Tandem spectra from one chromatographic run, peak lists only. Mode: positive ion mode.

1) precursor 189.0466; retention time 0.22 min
{"peakList": {"179.0624": 10.2,"166.0363": 2.1,"165.0355": 26.2,"161.0518": 19.8,"148.0260": 7.3,"147.0250": 100.0,"137.0406": 19.0,"136.0564": 2.5,"129.0545": 2.1,"129.0143": 5.8,"120.0308": 2.1,"119.0301": 31.6,"118.0460": 6.4,"101.0194": 3.9}}

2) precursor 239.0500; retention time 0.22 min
{"peakList": {"198.0295": 4.9,"197.0284": 61.1,"180.0635": 3.6,"180.0190": 4.0,"179.0623": 53.5,"179.0179": 52.5,"177.9665": 2.2,"165.1023": 3.1,"162.0526": 7.8,"161.0519": 100.0,"155.0067": 15.8,"143.0413": 8.0,"136.9961": 13.2,"119.0300": 3.3,"118.0459": 5.1,"70.0654": 4.4}}

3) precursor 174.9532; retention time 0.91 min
{"peakList": {"167.0240": 5.6,"153.9559": 13.4,"153.0180": 3.1,"152.9724": 4.0,"149.0131": 4.6,"148.9844": 3.4,"146.9613": 29.6,"135.9453": 13.7,"135.0076": 24.2,"134.9613": 7.3,"131.0686": 12.8,"130.9743": 4.9,"130.0651": 100.0,"128.9506": 29.3,"125.9607": 6.4,"125.0024": 6.8,"116.9971": 13.9,"114.9714": 3.4,"108.9582": 10.4,"107.9500": 5.0,"104.9506": 4.3,"98.9866": 8.0,"90.9716": 6.2,"90.9476": 26.1,"88.9685": 6.1,"88.9524": 2.9,"81.0335": 3.6,"74.9531": 3.0,"61.0401": 3.9,"56.9653": 3.0,"55.9349": 14.3}}

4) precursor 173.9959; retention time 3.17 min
{"peakList": {"170.9841": 2.7,"153.0177": 2.3,"152.9743": 3.0,"151.9377": 3.2,"146.9611": 2.7,"135.0547": 2.5,"135.0074": 14.4,"131.0685": 2.6,"130.1225": 3.0,"130.0650": 100.0,"128.9504": 4.1,"125.0022": 6.5,"116.9968": 7.5,"98.9863": 4.9,"81.0337": 3.0,"74.9311": 6.2,"55.9349": 2.3}}

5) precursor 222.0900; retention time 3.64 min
{"peakList": {"222.0882": 57.8,"199.9979": 2.1,"195.0954": 2.2,"194.0922": 100.0,"181.0720": 37.9,"176.0824": 2.6,"166.0974": 8.4,"163.0750": 2.8,"163.0021": 19.1,"144.9929": 2.0,"137.0707": 3.2,"135.0074": 11.0,"132.9695": 2.6,"125.0706": 2.7,"116.9973": 7.5,"114.0661": 2.1,"106.0369": 2.9,"105.0334": 34.4,"98.9865": 3.0,"84.9598": 3.3,"61.0400": 2.8}}

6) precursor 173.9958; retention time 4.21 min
{"peakList": {"170.9846": 3.7,"153.0184": 2.5,"152.9739": 5.7,"151.9382": 4.3,"135.0553": 2.7,"135.0077": 18.4,"131.0686": 2.7,"130.1226": 4.6,"130.0652": 100.0,"125.0029": 4.3,"116.9972": 8.8,"98.9861": 5.1,"74.9311": 7.2}}

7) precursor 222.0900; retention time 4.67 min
{"peakList": {"222.0882": 54.7,"195.0962": 2.9,"194.0923": 100.0,"181.0719": 54.2,"180.0648": 6.3,"176.0821": 7.8,"166.0977": 4.2,"163.0753": 2.6,"163.0029": 8.0,"158.0242": 2.6,"144.9910": 2.1,"139.0866": 2.3,"137.0708": 2.8,"135.0075": 15.9,"130.0504": 2.2,"125.0711": 2.8,"116.9968": 11.7,"114.0662": 4.0,"111.0435": 2.1,"106.0367": 7.7,"105.0334": 64.8,"98.9864": 3.4,"95.0489": 2.2,"91.0541": 3.9,"81.0336": 2.3}}

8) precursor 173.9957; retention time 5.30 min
{"peakList": {"170.9843": 3.7,"152.9736": 4.0,"151.9377": 6.7,"135.0555": 5.3,"135.0077": 14.0,"131.0688": 2.9,"130.1225": 4.8,"130.0651": 100.0,"116.9970": 9.1,"98.9863": 3.7,"84.9598": 2.5,"74.9311": 6.3}}

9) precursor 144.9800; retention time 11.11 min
{"peakList": {"144.9820": 6.8,"121.9660": 100.0,"103.9554": 10.6,"98.0963": 2.2,"62.9294": 19.4}}

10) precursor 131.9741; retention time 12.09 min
{"peakList": {"131.9740": 12.6,"117.9593": 8.8,"116.9720": 3.9,"115.9638": 21.0,"114.9654": 4.8,"113.9635": 25.4,"100.0285": 5.4,"100.0142": 2.7,"99.0130": 5.0,"98.0070": 13.1,"97.0094": 29.7,"90.9475": 7.9,"90.9030": 2.4,"89.0228": 2.2,"89.0018": 46.3,"88.0041": 100.0,"87.0040": 30.8,"86.0180": 7.1,"79.0179": 2.8,"78.9987": 2.6,"77.9988": 3.2,"77.0129": 57.0,"72.9373": 19.2,"68.0077": 23.8,"61.0400": 9.1,"59.0025": 2.4,"56.9652": 13.0}}

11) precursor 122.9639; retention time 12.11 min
{"peakList": {"88.0231": 38.2,"79.0179": 100.0,"70.0128": 17.6,"56.9652": 32.5}}

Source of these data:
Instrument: Q Exactive
Run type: blank
Method: C18 RP-UHPLC positive mode, Q Exactive
Project: SEED Grants - - Urine
